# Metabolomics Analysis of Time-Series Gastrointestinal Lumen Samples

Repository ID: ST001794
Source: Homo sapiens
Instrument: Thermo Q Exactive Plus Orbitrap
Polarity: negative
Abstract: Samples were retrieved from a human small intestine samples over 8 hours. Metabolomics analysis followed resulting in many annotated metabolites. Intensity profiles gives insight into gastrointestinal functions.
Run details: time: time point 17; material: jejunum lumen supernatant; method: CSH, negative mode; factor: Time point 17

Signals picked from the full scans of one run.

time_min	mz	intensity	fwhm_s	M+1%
0.92	576.328	2.4e5	6	48
0.92	374.893	1.9e5	25	-
0.92	381.008	9.9e4	7	-
0.92	242.984	8.5e4	6	-
0.93	295.226	3.4e5	9	-
0.93	141.981	1.6e5	12	-
0.93	336.897	1.0e5	5	-
0.94	281.172	2.5e5	6	-
0.94	212.096	2.1e5	31	-
0.94	212.048	1.2e5	5	-
0.94	116.024	1.1e5	2	-
0.94	213.132	1.0e5	4	-
0.95	116.927	2.0e5	16	-
0.95	194.904	1.4e5	4	-
0.95	290.903	1.0e5	6	-
0.95	159.974	9.8e4	9	-
0.96	299.005	1.6e5	15	-
0.96	236.970	1.2e5	3	-
0.96	203.944	9.8e4	3	-
0.96	315.925	8.3e4	5	-
0.96	297.152	1.2e5	4	-
0.96	212.044	9.6e4	6	-
0.97	305.022	9.2e4	3	-
0.98	135.034	2.1e5	5	-
0.98	118.968	8.8e4	3	-
0.99	271.169	1.1e5	4	-
0.99	312.897	1.0e5	4	-
0.99	412.894	8.7e4	2	-
1.00	211.223	1.1e5	4	-
1.00	268.900	9.9e4	7	-
1.00	145.049	9.8e4	5	-
1.01	238.869	1.1e5	5	-
1.02	522.281	1.1e5	7	-
1.02	212.014	7.9e5	5	-
1.02	201.948	2.4e5	28	-
1.02	634.331	1.3e5	3	-
1.02	307.193	1.1e5	2	-
1.02	408.250	9.1e4	4	-
1.02	269.247	8.6e4	3	-
1.03	339.198	5.5e5	7	22
1.03	139.005	2.4e5	7	-
1.03	538.313	2.1e5	4	26
1.03	612.328	9.8e4	5	-
1.03	483.353	9.7e4	3	-
1.03	478.291	9.2e4	4	-
1.04	369.239	3.9e5	27	-
1.04	137.026	3.7e5	7	-
1.04	212.926	3.0e5	8	-
1.04	240.869	1.5e5	20	-
1.04	337.204	1.4e5	4	-
1.04	226.089	9.9e4	7	-
1.04	294.178	9.4e4	4	-
1.05	220.019	1.6e5	4	-
1.05	220.955	1.1e5	4	-
1.05	589.332	9.5e4	4	-
1.05	212.092	3.5e5	45	-
1.05	456.334	3.1e5	4	-
1.05	388.251	2.4e5	4	-
1.05	233.154	2.4e5	5	-
1.05	480.378	1.9e5	5	-
1.05	146.023	9.2e4	3	-
1.06	737.394	4.6e5	5	45
1.06	236.915	1.8e5	6	-
1.06	143.106	1.7e5	4	-
1.06	713.350	1.6e5	5	36
1.06	332.269	1.3e5	5	-
1.07	202.944	6.7e5	43	-
1.07	588.328	2.6e5	5	-
1.07	677.373	2.4e5	4	-
1.07	684.346	1.0e5	4	-
1.08	443.299	2.0e5	4	-
1.08	309.183	1.0e5	4	-
1.08	333.227	7.8e5	4	24
1.08	504.307	2.0e5	3	-
1.08	213.133	1.3e5	11	-
1.08	554.300	1.2e5	2	-
1.09	564.328	6.4e5	4	36
1.09	124.967	2.8e5	50	-
1.09	166.031	2.6e5	32	-
1.09	660.348	2.6e5	4	-
1.09	368.245	2.5e5	14	-
1.09	156.996	2.0e5	15	-
1.09	580.324	1.9e5	2	-
1.09	415.224	1.6e5	3	-
1.09	307.187	1.4e5	2	-
1.09	409.243	1.1e5	5	-
1.09	213.018	1.1e5	3	-
1.09	370.242	1.0e5	3	-
1.09	144.586	9.4e4	3	-
1.09	265.147	9.0e4	4	-
1.10	646.331	8.4e4	4	-
1.10	173.956	5.4e5	50	-
1.11	415.305	1.3e5	8	-
1.12	234.870	1.1e5	3	-
1.13	220.019	1.6e5	4	-
1.13	474.852	8.7e4	3	-
1.13	221.153	1.4e5	3	-
1.13	279.232	1.3e5	3	-
1.13	215.081	8.9e4	12	-
1.15	526.312	1.0e5	2	-
1.15	250.144	5.0e5	3	-
1.15	628.359	1.3e5	3	-
1.15	269.247	9.7e4	9	-
1.15	227.200	9.6e4	7	-
1.16	232.978	4.3e5	51	-
1.16	215.003	3.4e5	36	-
1.16	275.201	2.2e5	4	-
1.17	464.276	6.8e5	4	25
1.17	155.945	3.7e5	50	-
1.17	660.347	1.3e5	3	-
1.17	211.133	1.2e5	3	-
1.18	415.224	1.1e5	4	-
1.18	212.133	8.9e5	2	13
1.18	564.328	2.6e5	4	37
1.18	476.276	2.3e5	3	-
1.18	135.034	2.1e5	13	-
1.18	213.021	1.3e5	9	-
1.18	381.230	1.1e5	4	-
1.18	136.935	1.0e5	6	-
1.18	304.211	1.0e5	4	-
1.18	297.996	9.2e4	11	-
1.19	391.224	2.6e5	4	31
1.19	164.045	8.9e4	3	-
1.21	212.051	1.5e5	8	-
1.21	130.039	8.9e4	3	-
1.21	370.867	8.5e4	6	-
1.21	116.971	1.6e5	6	-
1.22	359.242	1.7e5	3	-
1.23	374.893	1.6e5	16	-
1.23	312.897	7.8e4	16	-
1.24	218.005	1.7e5	9	-
1.24	497.287	1.7e5	3	-
1.24	412.894	9.1e4	3	-
1.25	473.280	2.6e5	7	33
1.25	285.185	1.5e5	4	-
1.25	299.005	1.4e5	2	-
1.25	215.081	7.8e4	7	-
1.26	566.344	2.4e5	3	-
1.26	144.973	2.1e5	12	-
1.26	321.209	1.9e5	5	-
1.26	422.266	1.3e5	2	-
1.26	297.151	1.0e5	2	-
1.26	236.970	9.3e4	5	-
1.26	486.258	8.0e4	2	-
1.26	546.279	3.3e5	4	35
1.27	137.026	3.3e5	7	-
1.27	233.923	2.5e5	53	-
1.27	299.200	1.0e5	3	-
1.27	116.069	9.2e4	3	-
1.27	298.129	8.1e4	34	-
1.28	325.216	2.8e5	3	18
1.28	212.926	2.6e5	7	-
1.28	135.034	1.8e5	3	-
1.28	332.269	1.7e5	3	-
1.28	262.020	1.7e5	36	-
1.28	209.933	1.6e5	14	-
1.28	469.264	1.6e5	22	-
1.28	282.251	1.3e5	15	-
1.28	123.970	1.2e5	2	-
1.28	351.220	1.1e5	4	-
1.28	268.900	1.0e5	8	-
1.29	211.226	1.8e5	3	-
1.29	336.963	1.1e5	13	-
1.29	242.872	9.5e4	4	-
1.29	525.323	8.3e4	4	-
1.29	210.930	6.8e5	53	-
1.29	286.911	6.8e5	18	-
1.29	251.201	3.5e5	7	-
1.29	165.039	1.4e5	4	-
1.30	215.008	1.1e5	10	-
1.30	316.922	1.1e5	3	-
1.30	358.944	1.1e5	5	-
1.30	540.328	1.0e5	3	-
1.30	272.921	9.3e4	7	-
1.31	396.929	1.6e5	16	-
1.31	434.859	1.1e5	5	-
1.31	237.870	1.1e5	4	-
1.31	381.008	9.6e4	5	-
1.32	143.977	1.1e5	3	-
1.32	452.277	8.3e4	3	-
1.32	287.910	1.2e5	5	-
1.32	417.239	9.8e4	3	-
1.33	414.886	1.5e5	5	-
1.33	194.904	1.0e5	9	-
1.33	276.942	9.1e4	4	-
1.33	496.888	7.9e4	5	-
1.34	116.971	1.8e5	5	-
1.35	212.127	8.6e5	3	-
1.35	135.034	1.8e5	4	-
1.35	336.897	8.8e4	6	-
1.36	223.019	1.0e5	5	-
1.36	246.980	1.3e5	1	-
1.36	311.258	1.0e5	3	-
1.37	381.203	3.1e5	3	-
1.37	359.174	2.6e5	2	-
1.37	604.360	2.2e5	4	-
1.37	213.019	1.4e5	20	-
1.37	319.226	1.3e5	2	-
1.37	213.135	1.3e5	5	-
1.37	323.198	1.2e5	2	-
1.38	337.193	3.2e5	3	-
1.38	369.203	1.2e5	3	-
1.38	385.198	1.2e5	1	-
1.38	197.047	1.1e5	15	-
1.38	395.188	8.2e5	4	30
1.38	575.341	5.0e5	3	29
1.38	551.297	4.2e5	2	-
1.38	633.489	3.9e5	2	43
1.38	445.202	3.4e5	2	-
1.38	486.266	3.2e5	2	-
1.38	473.165	2.9e5	2	-
1.38	313.216	1.7e5	2	-
1.39	257.226	2.5e5	3	-
1.39	279.232	1.5e5	4	-
1.40	796.547	2.0e5	2	-
1.40	532.296	1.4e5	3	-
1.41	256.235	2.3e5	3	-
1.41	1545.003	1.5e5	2	-
1.42	524.297	8.1e5	7	33
1.42	636.347	8.1e5	5	32
1.42	556.324	3.8e5	5	38
1.42	299.258	2.1e5	4	-
1.42	187.096	6.1e5	4	-
1.42	138.589	5.8e5	3	-
1.42	530.300	4.2e5	5	39
1.42	554.097	3.5e5	3	-
1.42	138.837	3.3e5	3	-
1.42	622.331	2.2e5	6	30
1.42	1035.658	2.2e5	2	-
1.42	712.334	1.7e5	3	-
1.42	215.081	1.3e5	6	-
1.43	293.174	5.4e5	7	27
1.43	566.344	2.7e5	3	-
1.43	344.279	1.8e5	3	-
1.43	1131.676	1.6e5	3	-
1.43	138.840	1.5e5	4	-
1.44	471.331	8.9e5	4	30
1.44	212.134	8.4e5	3	-
1.44	212.092	3.6e5	3	-
1.45	212.054	2.9e5	4	-
1.46	331.266	7.1e5	15	-
1.46	184.042	4.3e5	37	-
1.46	478.292	4.0e5	3	-
1.46	313.216	1.5e5	2	-
1.46	304.208	1.4e5	6	-
1.47	373.203	7.4e5	4	20
1.47	359.219	7.2e5	5	24
1.47	451.181	4.3e5	3	-
1.47	244.063	3.3e5	17	-
1.47	469.264	1.9e5	4	-
1.47	609.489	1.7e5	2	-
1.47	623.414	1.5e5	2	-
1.47	421.202	1.5e5	3	-
1.47	213.136	1.3e5	2	-
1.47	391.224	1.3e5	2	-
1.47	638.325	1.2e5	2	-
1.47	141.981	1.1e5	9	-
1.48	240.869	1.4e5	3	-
1.48	114.935	2.2e5	5	-
1.49	174.952	8.4e5	21	-
1.49	212.096	1.7e5	6	-
1.49	178.943	1.4e5	10	-
1.50	292.890	2.9e5	7	-
1.50	212.926	2.3e5	4	-
1.50	116.971	9.2e4	6	-
1.50	327.179	7.2e5	3	22
1.50	210.930	6.2e5	7	-
1.50	391.206	4.2e5	4	-
1.50	375.199	4.2e5	5	-
1.50	295.188	4.0e5	3	-
1.50	401.165	3.0e5	4	-
1.50	311.167	2.3e5	5	-
1.50	156.996	2.3e5	3	-
1.50	135.034	2.3e5	10	-
1.50	285.159	2.0e5	3	-
1.50	467.192	1.5e5	2	-
1.50	527.406	1.4e5	3	-
1.50	336.897	9.8e4	5	-
1.51	455.409	8.1e5	3	29
1.51	176.948	6.3e5	7	-
1.51	477.391	5.0e5	2	17
1.51	137.026	4.4e5	8	-
1.51	559.474	3.0e5	2	-
1.51	127.000	2.6e5	19	-
1.51	385.189	2.3e5	3	-
1.51	267.193	2.0e5	3	-
1.51	377.194	1.9e5	4	-
1.51	209.933	1.8e5	3	-
1.51	371.186	1.6e5	3	-
1.51	237.870	8.5e4	17	-
1.51	238.869	8.4e4	11	-
1.51	445.220	7.9e4	6	-
1.52	171.101	8.5e5	4	-
1.52	212.058	6.0e5	85	-
1.52	607.383	4.3e5	4	38
1.52	212.092	4.1e5	8	-
1.52	187.096	2.4e5	3	-
1.52	273.206	1.8e5	3	-
1.52	223.019	9.4e4	11	-
1.52	291.214	8.9e4	3	-
1.52	246.980	8.6e4	4	-
1.53	156.942	3.5e5	8	-
1.53	253.216	2.3e5	4	-
1.53	396.929	8.8e4	6	-
1.53	287.910	8.1e4	2	-
1.53	286.910	5.6e5	6	-
1.53	234.974	3.1e5	30	-
1.53	288.907	2.9e5	6	-
1.53	236.915	2.3e5	4	-
1.53	292.945	1.9e5	3	-
1.53	200.948	1.6e5	4	-
1.53	297.996	1.4e5	4	-
1.54	202.944	4.1e5	9	-
1.54	282.251	1.8e5	13	-
1.54	201.948	1.6e5	6	-
1.54	194.905	1.2e5	1	-
1.55	116.927	1.7e5	4	-
1.55	262.020	1.7e5	7	-
1.55	175.952	1.3e5	2	-
1.55	215.081	1.1e5	3	-
1.55	116.933	1.0e5	6	-
1.56	124.967	2.3e5	4	-
1.56	144.973	1.7e5	7	-
1.56	417.239	1.4e5	3	-
1.56	157.085	1.4e5	4	-
1.56	142.977	4.2e5	9	-
1.56	409.203	4.1e5	3	32
1.56	662.363	3.3e5	4	39
1.56	487.181	2.0e5	2	-
1.56	212.099	1.7e5	8	-
1.56	582.339	1.4e5	4	-
1.56	186.112	1.0e5	2	-
1.56	298.129	9.7e4	9	-
1.56	265.147	9.5e4	3	-
1.57	566.344	7.7e5	4	38
1.57	265.216	2.9e5	3	-
1.57	163.111	1.9e5	4	-
1.57	556.315	1.9e5	2	-
1.57	145.090	1.3e5	3	-
1.58	503.193	3.0e5	4	-
1.58	212.014	9.1e5	3	-
1.58	471.217	3.3e5	4	-
1.58	506.323	2.7e5	3	-
1.58	198.058	2.3e5	4	-
1.58	212.051	1.7e5	9	-
1.58	396.222	1.4e5	4	-
1.58	848.578	1.4e5	1	-
1.59	512.282	4.0e5	4	-
1.59	677.452	3.6e5	3	60
1.59	393.240	1.7e5	2	-
1.59	560.294	1.3e5	2	-
1.60	655.471	8.5e5	2	58
1.60	427.210	7.5e5	3	32
1.60	659.505	4.6e5	4	51
1.60	349.213	2.7e5	2	-
1.60	491.237	2.0e5	3	-
1.60	485.220	1.6e5	2	-
1.61	385.190	4.8e5	4	19
1.61	395.219	4.6e5	4	-
1.61	411.213	2.7e5	4	-
1.61	304.211	1.8e5	5	-
1.61	269.247	9.0e4	6	-
1.61	215.081	7.9e4	9	-
1.62	142.019	2.3e5	13	-
1.63	411.273	6.5e5	3	37
1.63	387.229	3.2e5	3	-
1.64	212.926	2.6e5	3	-
1.64	389.226	1.0e5	2	-
1.64	242.984	9.8e4	12	-
1.64	463.326	9.8e4	6	-
1.64	352.927	9.3e4	9	-
1.64	159.974	9.2e4	5	-
1.64	292.890	2.3e5	10	-
1.64	211.226	2.0e5	4	-
1.64	374.893	1.8e5	5	-
1.64	213.135	1.2e5	12	-
1.64	370.867	9.9e4	2	-
1.64	336.897	8.0e4	9	-
1.65	137.026	4.0e5	7	-
1.65	212.096	2.0e5	11	-
1.65	116.971	1.2e5	2	-
1.65	412.894	8.4e4	6	-
1.66	436.281	6.5e5	3	32
1.66	435.273	1.6e5	3	-
1.66	332.269	1.4e5	5	-
1.66	236.970	1.1e5	5	-
1.66	236.915	1.1e5	8	-
1.66	336.963	9.5e4	7	-
1.66	505.373	8.7e4	12	-
1.67	409.203	4.0e5	3	29
1.67	292.945	1.9e5	9	-
1.67	487.180	1.4e5	2	-
1.67	213.021	1.3e5	12	-
1.67	414.886	1.2e5	4	-
1.67	347.242	6.2e5	3	30
1.67	212.055	2.9e5	17	-
1.67	186.112	1.1e5	2	-
1.68	568.360	9.1e5	7	29
1.68	335.219	8.8e5	6	17
1.68	349.204	6.4e5	6	24
